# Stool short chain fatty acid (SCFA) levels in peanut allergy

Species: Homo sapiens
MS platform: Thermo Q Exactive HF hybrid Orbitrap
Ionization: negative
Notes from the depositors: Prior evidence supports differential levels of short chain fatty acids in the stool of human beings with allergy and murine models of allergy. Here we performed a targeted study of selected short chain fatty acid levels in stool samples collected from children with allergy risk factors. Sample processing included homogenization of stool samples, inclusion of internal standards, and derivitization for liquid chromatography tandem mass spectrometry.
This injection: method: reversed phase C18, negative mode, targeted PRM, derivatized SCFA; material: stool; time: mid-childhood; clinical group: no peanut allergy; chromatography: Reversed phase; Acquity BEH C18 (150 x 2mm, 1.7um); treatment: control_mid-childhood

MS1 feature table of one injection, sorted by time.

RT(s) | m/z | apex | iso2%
362 | 164.0347 | 8.9e3 | -
362 | 308.9985 | 8.2e3 | -
362 | 253.0108 | 8.0e3 | -
362 | 156.9151 | 8.0e3 | -
362 | 305.9183 | 8.0e3 | -
362 | 203.0135 | 6.8e3 | -
362 | 163.0394 | 6.3e3 | -
362 | 276.9919 | 6.1e3 | -
362 | 161.0450 | 5.8e3 | -
362 | 265.1311 | 7.1e3 | -
362 | 336.1686 | 6.4e3 | -
362 | 169.0500 | 6.2e3 | -
362 | 174.9972 | 7.0e3 | -
362 | 321.9430 | 6.9e3 | -
362 | 174.8285 | 6.6e3 | -
362 | 191.9313 | 5.6e3 | -
362 | 251.8639 | 2.5e4 | -
362 | 284.0893 | 2.4e4 | -
362 | 308.0530 | 1.1e4 | -
362 | 177.8650 | 7.9e3 | -
362 | 210.9834 | 6.4e3 | -
362 | 330.0950 | 5.9e3 | -
362 | 410.8133 | 5.6e3 | -
362 | 311.8524 | 5.4e3 | -
362 | 255.8820 | 5.2e3 | -
362 | 214.0485 | 5.2e3 | -
363 | 250.9951 | 5.5e3 | -
363 | 202.9288 | 5.8e3 | -
363 | 179.9023 | 5.7e3 | -
363 | 235.9897 | 1.7e4 | -
363 | 207.9843 | 7.5e3 | -
364 | 242.8748 | 6.4e3 | -
364 | 301.9187 | 1.7e4 | -
364 | 433.8721 | 9.5e3 | -
364 | 182.8963 | 7.2e3 | -
364 | 313.0322 | 6.1e3 | -
364 | 197.0565 | 6.0e3 | -
364 | 195.9067 | 5.9e3 | -
365 | 172.8297 | 1.4e4 | -
365 | 322.1526 | 1.2e4 | -
